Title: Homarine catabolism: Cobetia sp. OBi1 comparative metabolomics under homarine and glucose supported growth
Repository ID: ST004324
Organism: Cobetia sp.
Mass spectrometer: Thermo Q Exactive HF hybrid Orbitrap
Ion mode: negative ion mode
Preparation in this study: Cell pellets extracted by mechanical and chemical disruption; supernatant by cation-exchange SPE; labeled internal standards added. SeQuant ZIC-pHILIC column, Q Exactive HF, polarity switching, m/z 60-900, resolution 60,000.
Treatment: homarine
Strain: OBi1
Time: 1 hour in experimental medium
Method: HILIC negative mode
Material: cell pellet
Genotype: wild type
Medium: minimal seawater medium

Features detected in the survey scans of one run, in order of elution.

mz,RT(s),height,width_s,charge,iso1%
93.020,1010,5.0e4,15,-,-
143.035,1010,4.1e4,35,-,-
115.029,1010,4.0e4,24,-,-
167.057,1010,3.9e4,31,-,-
135.019,1010,3.4e4,33,-,-
230.105,1010,3.2e4,33,-,-
96.019,1010,3.0e4,19,-,-
149.054,1010,2.9e4,13,-,-
98.024,1011,2.9e5,276,-,-
121.051,1011,2.4e5,59,-,-
105.018,1011,2.1e5,6,-,-
61.017,1011,1.4e5,10,-,-
98.966,1011,1.3e5,13,-,-
80.916,1011,1.1e5,8,-,-
78.918,1011,8.1e4,6,-,-
135.055,1011,7.7e4,10,-,-
145.013,1011,7.1e4,5,-,-
158.046,1011,6.3e4,11,-,-
212.131,1011,5.6e4,59,-,-
203.093,1011,4.1e4,44,-,-
245.170,1011,3.9e4,21,-,-
102.018,1011,3.8e4,34,-,-
199.073,1011,3.4e4,15,-,-
128.009,1011,3.4e4,57,-,-
137.071,1011,3.1e4,22,-,-
132.019,1011,3.0e4,15,-,-
133.059,1012,5.6e4,46,-,-
132.029,1012,3.1e4,22,-,-
88.987,1013,2.6e5,8,-,-
90.009,1013,2.5e5,14,-,-
116.024,1013,1.1e5,10,-,-
89.013,1013,1.1e5,8,-,-
173.083,1013,7.6e4,25,-,-
227.052,1013,3.9e4,23,-,-
68.024,1013,3.4e4,21,-,-
266.149,1013,3.4e4,22,-,-
118.950,1013,3.2e4,111,-,-
168.077,1013,3.1e4,45,-,-
211.073,1013,2.8e4,14,-,-
142.050,1014,2.7e5,7,-,-
